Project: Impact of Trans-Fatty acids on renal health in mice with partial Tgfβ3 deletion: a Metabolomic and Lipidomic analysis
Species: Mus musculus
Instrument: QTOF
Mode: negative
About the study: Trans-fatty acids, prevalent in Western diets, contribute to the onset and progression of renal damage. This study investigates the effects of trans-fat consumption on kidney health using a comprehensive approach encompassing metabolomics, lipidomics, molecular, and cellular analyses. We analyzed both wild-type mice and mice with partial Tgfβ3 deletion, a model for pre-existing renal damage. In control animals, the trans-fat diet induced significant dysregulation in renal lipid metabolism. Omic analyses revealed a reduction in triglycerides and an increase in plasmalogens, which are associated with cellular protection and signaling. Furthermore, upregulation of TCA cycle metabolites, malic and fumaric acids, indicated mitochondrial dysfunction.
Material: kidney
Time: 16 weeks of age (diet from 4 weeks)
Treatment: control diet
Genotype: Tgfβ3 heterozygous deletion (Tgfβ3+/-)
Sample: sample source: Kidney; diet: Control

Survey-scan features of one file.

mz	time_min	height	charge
178.920	0.83	3.9e3	-
91.912	0.83	3.3e3	-
122.876	0.83	3.0e3	-
105.019	0.83	2.4e3	-
114.025	0.83	2.3e3	-
172.098	0.83	2.3e3	-
118.899	0.83	2.1e3	-
365.923	0.83	2.1e3	-
201.113	0.83	2.1e3	-
144.045	0.83	2.0e3	-
180.917	0.83	1.8e3	-
228.987	0.83	1.6e3	-
240.124	0.83	1.3e3	-
357.104	0.83	1.2e3	-
412.168	0.85	4.3e3	-
277.122	0.85	3.2e3	-
134.865	0.85	2.6e3	-
157.012	0.85	2.5e3	-
201.038	0.85	2.1e3	-
1010.027	0.85	2.0e3	-
414.164	0.85	2.0e3	-
128.933	0.85	1.9e3	-
213.015	0.85	1.7e3	-
225.112	0.85	1.6e3	-
90.904	0.85	1.5e3	-
172.985	0.85	1.5e3	-
197.991	0.85	1.4e3	-
253.009	0.85	1.2e3	-
87.009	0.85	1.1e3	-
401.218	0.85	1.1e3	-
382.000	0.86	2.4e3	1
126.936	0.86	2.4e3	-
410.112	0.86	2.1e3	-
144.960	0.86	1.8e3	-
68.996	0.86	1.5e3	-
279.125	0.86	1.5e3	-
415.230	0.86	1.4e3	-
223.098	0.86	1.4e3	-
244.027	0.86	1.3e3	-
267.968	0.86	1.2e3	-
